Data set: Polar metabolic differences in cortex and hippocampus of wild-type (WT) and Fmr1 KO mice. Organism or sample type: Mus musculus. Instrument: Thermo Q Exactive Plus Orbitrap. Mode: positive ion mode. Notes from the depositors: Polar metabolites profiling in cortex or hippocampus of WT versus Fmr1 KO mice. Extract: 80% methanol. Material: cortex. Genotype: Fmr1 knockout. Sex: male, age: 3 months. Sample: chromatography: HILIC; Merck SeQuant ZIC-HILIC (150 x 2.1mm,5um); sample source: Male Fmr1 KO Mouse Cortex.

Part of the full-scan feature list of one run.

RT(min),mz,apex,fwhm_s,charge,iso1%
9.09,115.087,2.2e5,18,-,-
9.09,706.512,1.7e5,36,-,-
9.09,228.232,1.6e5,151,-,-
9.09,129.102,1.3e5,57,-,-
9.11,706.082,4.5e5,9,-,-
9.11,129.066,2.0e5,17,-,-
9.11,706.654,1.9e5,7,-,-
9.13,185.111,4.8e5,9,-,-
9.13,450.018,3.7e5,23,-,-
9.13,242.126,1.7e5,14,-,-
9.13,360.060,1.6e5,9,-,-
9.13,187.001,1.4e5,23,-,-
9.16,173.021,2.5e5,27,-,-
9.16,855.065,2.5e5,14,-,-
9.16,323.002,1.8e5,10,-,-
9.16,115.070,1.1e5,46,-,-
9.16,249.108,9.4e4,9,-,-
9.18,617.823,4.9e5,27,2,87
9.18,245.113,4.6e5,17,-,-
9.18,458.080,3.1e5,13,-,-
9.18,310.113,2.9e5,13,-,-
9.18,245.061,2.3e5,13,-,-
9.18,378.071,2.1e5,10,-,-
9.18,184.181,1.6e5,37,-,-
9.21,188.055,4.4e5,23,-,-
9.21,259.092,3.6e5,17,-,-
9.21,277.116,3.2e5,17,-,-
9.21,706.369,2.6e5,32,-,-
9.21,292.103,1.8e5,14,-,-
9.21,120.066,1.8e5,34,-,-
9.21,270.100,1.8e5,14,-,-
9.21,274.092,1.4e5,14,-,-
9.21,126.055,1.2e5,19,-,-
9.21,297.034,1.1e5,14,-,-
9.23,115.123,3.2e5,169,-,-
9.23,618.449,2.5e5,26,-,-
9.23,113.000,2.4e5,16,-,-
9.23,746.304,2.4e5,13,-,-
9.23,249.063,2.3e5,20,-,-
9.23,615.154,2.3e5,20,-,-
9.23,264.040,1.7e5,10,-,-
9.23,347.025,1.5e5,11,-,-
9.23,162.112,9.5e4,39,-,-
9.25,618.199,5.0e5,35,-,-
9.25,215.103,2.2e5,16,-,-
9.25,405.009,2.2e5,21,-,-
9.25,408.090,2.0e5,10,-,-
9.25,96.045,1.6e5,36,-,-
9.25,239.149,1.1e5,50,-,-
9.28,282.118,2.4e5,22,-,-
9.28,168.066,2.4e5,16,-,-
9.28,298.101,2.0e5,14,-,-
9.28,97.076,1.8e5,70,-,-
9.28,225.131,1.6e5,63,-,-
9.28,305.145,1.1e5,9,-,-
9.30,96.081,2.7e5,194,-,-
9.30,100.022,1.5e5,19,-,-
9.30,214.099,1.1e5,35,-,-
9.33,171.005,1.9e5,17,-,-
9.33,466.062,1.6e5,9,-,-
9.33,569.055,1.1e5,10,-,-
9.35,163.112,1.9e5,188,-,-
9.35,681.950,1.3e5,16,-,-
9.35,749.107,1.2e5,7,-,-
9.35,150.027,9.5e4,43,-,-
9.35,417.377,8.4e4,25,-,-
9.37,193.036,1.2e5,16,-,-
9.37,102.128,1.2e5,43,-,-
9.37,234.077,1.1e5,10,-,-
9.37,232.101,9.1e4,16,-,-
9.40,705.939,2.8e5,12,-,-
9.40,148.072,2.8e5,17,-,-
9.40,191.066,2.3e5,20,-,-
9.40,182.165,7.9e4,7,-,-
9.42,220.004,3.4e5,20,-,-
9.42,371.036,1.3e5,10,-,-
9.42,259.129,1.3e5,13,-,-
9.42,241.031,1.2e5,17,-,-
9.42,132.089,7.0e4,14,-,-
9.45,343.012,2.0e5,16,-,-
9.45,112.112,7.0e4,14,-,-
9.47,262.103,4.8e5,26,-,-
9.47,175.083,1.4e5,16,-,-
9.47,823.593,1.3e5,12,3,78
9.47,255.064,1.1e5,16,-,-
9.47,179.982,7.5e4,6,-,-
9.49,490.073,5.8e5,17,-,-
9.49,305.027,3.0e5,20,-,-
9.49,120.966,1.4e5,23,-,-
9.49,710.650,1.2e5,10,-,-
9.49,253.008,8.3e4,20,-,-
9.52,618.073,5.9e5,49,-,-
9.52,164.008,5.3e5,25,-,-
9.52,271.104,2.1e5,47,-,-
9.52,142.021,9.2e4,13,-,-
9.52,142.032,8.8e4,14,-,-
9.52,142.022,8.4e4,10,-,-
9.54,424.064,3.2e5,16,-,-
9.54,353.114,1.0e5,12,-,-
9.54,565.083,8.9e4,9,-,-
9.54,148.097,7.6e4,19,-,-
9.57,589.029,1.2e5,12,-,-
9.57,422.978,1.1e5,10,-,-
9.57,465.078,1.1e5,16,-,-
9.57,118.065,6.8e4,13,-,-
9.59,299.970,1.7e5,16,-,-
9.59,162.022,7.8e4,20,-,-
9.61,384.150,2.5e5,16,-,-
9.61,349.073,7.2e4,14,-,-
9.64,247.129,5.0e5,19,-,-
9.64,338.076,4.0e5,17,-,-
9.64,276.084,2.6e5,14,-,-
9.64,144.102,2.6e5,30,-,-
9.64,372.045,1.6e5,14,-,-
9.64,545.987,1.6e5,13,-,-
9.64,398.129,7.0e4,7,-,-
9.66,221.077,1.7e5,20,-,-
9.66,241.049,1.5e5,17,-,-
9.66,710.793,1.4e5,14,-,-
9.66,158.951,9.4e4,16,-,-
9.69,97.029,5.6e5,46,-,-
9.69,502.945,2.1e5,12,-,-
9.69,213.016,1.5e5,22,-,-
9.69,379.936,1.4e5,12,-,-
9.69,84.081,1.1e5,33,-,-
9.69,179.126,7.0e4,14,-,-
9.71,459.902,2.9e5,13,-,-
9.73,268.103,2.9e5,23,-,-
9.73,103.956,1.4e5,14,-,-
9.73,481.885,1.0e5,7,-,-
9.76,146.980,3.3e5,14,-,-
9.76,248.088,1.4e5,22,-,-
9.78,285.121,4.3e5,33,-,-
9.78,416.860,4.3e5,13,-,-
9.78,256.928,2.6e5,19,-,-
9.78,203.007,1.2e5,20,-,-
9.78,306.095,1.1e5,16,-,-
9.81,621.694,4.4e5,23,-,-
9.81,336.894,3.2e5,16,-,-
9.81,710.650,1.6e5,13,-,-
9.81,107.049,1.3e5,47,-,-
9.83,216.087,3.2e5,23,-,-
9.83,335.074,3.1e5,17,-,-
9.83,124.059,1.7e5,153,-,-
9.83,438.842,1.4e5,12,-,-
9.83,827.754,9.1e4,19,-,-
9.85,243.026,1.7e5,26,-,-
9.85,940.601,1.6e5,13,-,-
9.85,109.029,1.1e5,12,-,-
9.85,280.162,7.2e4,30,-,-
9.88,273.037,8.8e4,7,-,-
9.90,75.100,2.2e5,183,-,-
9.93,219.005,1.2e5,7,-,-
9.93,346.041,1.2e5,13,-,-
9.93,269.211,1.1e5,42,-,-
9.95,129.055,1.4e5,143,-,-
9.95,783.775,1.2e5,9,-,-
9.97,215.154,3.7e5,10,-,-
9.97,448.071,1.4e5,14,-,-
9.97,100.076,1.2e5,50,-,-
10.00,104.096,3.2e5,19,-,-
10.02,484.116,5.7e5,17,-,-
10.02,316.079,4.8e5,16,-,-
10.02,104.113,2.9e5,20,-,-
10.02,303.047,2.0e5,10,-,-
10.02,284.197,1.4e5,46,-,-
10.02,654.061,1.1e5,11,-,-
10.05,214.091,5.5e5,127,-,-
10.05,529.971,1.8e5,21,-,-
10.05,940.401,1.4e5,24,-,-
10.05,200.184,1.4e5,87,-,-
10.07,104.102,4.4e5,11,-,-
10.07,562.155,3.2e5,16,-,-
10.07,176.037,2.8e5,14,-,-
10.07,106.114,2.5e5,20,-,-
10.07,191.066,1.8e5,19,-,-
10.07,828.757,1.6e5,26,-,-
10.07,148.097,1.1e5,14,-,-
10.09,710.507,5.1e5,40,-,-
10.09,828.088,4.5e5,34,2,75
10.09,828.422,3.1e5,27,-,-
10.09,104.100,3.1e5,19,-,-
10.09,621.068,3.0e5,40,-,-
10.09,584.088,2.9e5,21,-,-
10.09,122.081,2.9e5,92,-,-
10.09,735.992,2.7e5,13,-,-
10.09,405.161,1.9e5,14,-,-
10.09,212.091,1.7e5,16,-,-
10.12,151.096,1.4e5,142,-,-
10.12,107.049,1.3e5,7,-,-
10.14,422.036,5.3e5,19,-,-
10.14,131.118,1.2e5,83,-,-
10.16,709.648,4.1e5,40,-,-
10.16,621.819,2.9e5,50,-,-
10.19,104.142,2.1e5,20,-,-
10.19,122.071,1.6e5,42,-,-
10.21,408.161,3.5e5,23,-,-
10.24,744.082,3.2e5,23,-,-
10.24,538.083,1.4e5,10,-,-
10.26,104.119,2.3e5,10,-,-
10.26,749.105,1.5e5,7,-,-
10.28,827.921,3.2e5,57,3,139
10.28,135.030,1.4e5,17,-,-
10.28,127.039,1.3e5,14,-,-
10.31,386.047,4.9e5,20,-,-
10.31,265.112,3.2e5,33,-,-
10.31,668.155,2.7e5,20,-,-
10.31,442.042,1.6e5,14,-,-
10.31,346.126,1.2e5,11,-,-
10.31,150.065,9.2e4,10,-,-
10.33,102.055,5.2e5,29,-,-
10.33,617.822,1.9e5,20,-,-
10.33,305.116,1.2e5,13,-,-
10.33,101.060,1.1e5,20,-,-
10.33,130.086,1.0e5,22,-,-
10.33,404.202,8.2e4,10,-,-
10.36,158.045,4.7e5,29,-,-
10.36,581.193,2.5e5,17,-,-
10.38,243.074,4.4e5,22,-,-
10.38,241.082,3.2e5,19,-,-
10.38,187.000,1.6e5,19,-,-
10.38,136.039,1.1e5,10,-,-
10.38,278.100,1.0e5,17,-,-
10.38,284.053,1.0e5,16,-,-
10.38,84.081,8.8e4,17,-,-
10.40,269.077,3.0e5,27,-,-
10.40,672.832,1.8e5,16,-,-
10.40,611.757,1.3e5,12,-,-
10.40,128.071,1.3e5,55,-,-
10.40,245.077,9.9e4,12,-,-
10.45,206.152,1.1e5,14,-,-
10.45,118.065,8.9e4,36,-,-
10.48,90.055,5.8e5,10,-,-
10.48,126.022,3.9e5,10,-,-
10.48,137.046,2.2e5,13,-,-
10.48,260.076,1.9e5,20,-,-
10.48,404.025,1.5e5,17,-,-
10.48,176.961,1.0e5,22,-,-
10.50,283.019,3.0e5,25,-,-
10.50,299.085,3.0e5,16,-,-
10.50,933.776,1.8e5,29,-,-
10.50,102.092,1.5e5,134,-,-
10.50,262.139,1.5e5,13,-,-
10.50,200.201,1.5e5,144,-,-
10.50,884.576,1.3e5,7,-,-
10.50,243.026,1.3e5,24,-,-
10.52,202.180,1.8e5,154,-,-
10.52,225.131,1.5e5,58,-,-
10.52,97.076,1.4e5,57,-,-
10.52,114.111,1.4e5,73,-,-
10.52,306.094,1.0e5,13,-,-
10.52,148.097,8.2e4,23,-,-
10.55,194.085,1.9e5,142,-,-
10.57,291.082,1.7e5,15,-,-
10.57,336.140,1.3e5,12,-,-
10.60,933.719,2.7e5,6,-,-
10.60,279.093,1.4e5,45,-,-
10.60,290.146,1.2e5,10,-,-
10.64,377.001,2.6e5,19,-,-
10.64,212.091,1.6e5,12,-,-
10.69,301.152,1.3e5,15,-,-
10.69,116.107,8.1e4,26,-,-
10.69,205.086,7.6e4,9,-,-
10.77,76.076,9.6e4,26,-,-
10.77,96.045,6.9e4,10,-,-
10.79,308.082,2.0e5,22,-,-
10.79,484.116,1.3e5,20,-,-
10.79,269.211,1.0e5,51,-,-
10.79,417.377,1.0e5,48,-,-
10.79,84.081,8.4e4,19,-,-
10.81,129.102,1.2e5,62,-,-
10.84,635.141,5.5e5,20,1,30
10.84,162.112,4.3e5,13,-,-
10.84,238.038,3.7e5,17,-,-
10.84,126.022,3.5e5,12,-,-
10.84,124.087,7.2e4,29,-,-
10.86,87.092,2.1e5,145,-,-
10.86,102.128,1.2e5,54,-,-
10.89,142.948,7.1e4,9,-,-
10.91,375.223,1.9e5,17,-,-
10.91,672.732,1.5e5,9,-,-
10.91,95.061,1.0e5,58,-,-
10.91,101.060,8.4e4,45,-,-
10.91,129.139,7.9e4,12,-,-
10.91,107.071,7.4e4,20,-,-
10.91,205.086,7.3e4,38,-,-
10.91,120.102,7.2e4,12,-,-
10.94,428.275,6.8e4,16,-,-
10.96,245.077,4.2e5,17,-,-
10.96,263.087,4.0e5,19,-,-
10.96,166.086,6.2e4,16,-,-
10.98,249.072,3.3e5,23,-,-
10.98,188.116,3.0e5,16,-,-
10.98,266.966,2.1e5,28,-,-
10.98,284.197,1.7e5,64,-,-
10.98,259.021,1.1e5,15,-,-
10.98,280.162,8.1e4,19,-,-
10.98,271.053,6.9e4,9,-,-
11.01,298.187,4.7e5,20,-,-
11.01,156.158,1.1e5,15,-,-
11.03,150.027,9.4e4,58,-,-
11.03,164.128,8.1e4,19,-,-
11.06,800.429,1.4e5,19,-,-
11.06,127.039,1.2e5,22,-,-
11.06,243.026,1.0e5,19,-,-
11.06,225.016,9.0e4,16,-,-
11.08,86.097,4.8e5,9,-,-
11.08,466.014,2.6e5,19,-,-
11.08,103.087,1.5e5,28,-,-
11.08,886.998,1.4e5,12,-,-
11.08,132.089,5.8e4,7,-,-
11.13,934.109,5.8e5,29,1,30
11.13,935.162,2.0e5,17,-,-
11.13,839.499,1.6e5,7,-,-
11.13,839.700,1.5e5,22,-,-
11.13,112.112,8.0e4,31,-,-
11.15,338.030,3.8e5,19,-,-
11.15,991.053,1.9e5,19,-,-
11.15,884.314,1.1e5,17,-,-
11.15,176.961,8.0e4,20,-,-
11.15,295.059,5.9e4,10,-,-
11.18,884.419,3.6e5,26,-,-
11.18,987.583,3.2e5,22,-,-
11.18,933.165,2.4e5,17,-,-
11.18,987.939,1.9e5,9,-,-
11.18,935.772,1.7e5,15,-,-
11.18,935.608,1.6e5,10,-,-
11.18,986.112,1.4e5,22,-,-
11.18,984.226,1.2e5,12,-,-
11.18,800.569,1.2e5,19,-,-
11.18,841.598,7.4e4,12,-,-
11.20,840.399,3.4e5,16,-,-
11.20,884.368,3.0e5,13,-,-
11.20,840.749,2.4e5,9,-,-
11.20,989.701,1.9e5,17,-,-
11.20,991.233,1.9e5,20,-,-
11.20,883.944,1.8e5,23,-,-
11.20,934.331,1.7e5,28,-,-
11.20,883.737,1.6e5,19,-,-
11.20,360.069,1.3e5,17,-,-
11.23,932.607,3.6e5,12,3,107
11.23,840.499,3.4e5,19,-,-
11.23,932.996,3.2e5,12,-,-
11.23,932.774,2.9e5,23,-,-
11.23,935.885,2.4e5,12,-,-
11.23,800.477,2.2e5,23,-,-
11.23,886.471,1.5e5,9,-,-
11.23,935.219,1.5e5,19,2,131
11.23,985.821,1.5e5,26,-,-
11.23,985.171,1.4e5,16,-,-
11.23,990.641,1.3e5,9,-,-
11.23,839.598,1.2e5,20,-,-
11.23,987.169,7.8e4,12,-,-
11.23,109.829,7.7e4,10,-,-
11.25,934.165,5.3e5,20,-,-
11.25,884.946,4.4e5,20,-,-
11.25,840.450,4.2e5,23,-,-
11.25,840.549,4.2e5,13,-,-
11.25,989.173,4.1e5,7,1,49
11.25,987.702,3.5e5,16,-,-
11.25,840.649,3.1e5,17,-,-
11.25,934.940,2.9e5,13,1,53
11.25,840.349,2.9e5,15,-,-
11.25,932.554,2.8e5,4,-,-
11.25,840.298,2.3e5,7,-,-
11.25,935.829,2.2e5,9,3,95
11.25,987.996,2.2e5,15,-,-
11.25,985.996,1.6e5,19,-,-
11.25,931.442,1.5e5,17,1,67
11.25,985.876,1.5e5,19,-,-
11.25,256.030,1.5e5,17,-,-
11.25,930.662,1.4e5,12,3,97
11.25,986.055,1.4e5,19,-,-
11.25,883.525,1.3e5,17,-,-
11.25,984.696,1.2e5,10,-,-
11.25,109.842,1.1e5,20,-,-
11.25,985.757,1.1e5,25,-,-
11.25,103.759,9.9e4,19,-,-
11.25,109.836,9.8e4,19,-,-
11.25,986.700,9.6e4,16,-,-
11.25,109.862,8.3e4,19,-,-
11.25,103.765,8.3e4,17,-,-
11.25,627.201,7.9e4,10,-,-
11.25,230.990,6.8e4,12,-,-
11.28,884.893,5.3e5,22,-,-
11.28,988.290,4.6e5,7,-,-
11.28,987.406,3.1e5,19,-,-
11.28,987.818,2.6e5,23,-,-
11.28,989.996,2.2e5,19,-,-
11.28,883.789,1.8e5,23,-,-
11.28,936.106,1.6e5,16,-,-
11.28,991.410,1.6e5,22,-,-
11.28,991.349,1.4e5,22,-,-
11.28,985.110,1.3e5,15,-,-
11.28,929.715,1.3e5,15,-,-
11.28,931.997,1.1e5,19,-,-
11.28,434.985,1.1e5,17,-,-
11.28,880.787,1.1e5,12,-,-
11.28,991.468,1.1e5,12,-,-
11.28,109.849,1.1e5,20,-,-
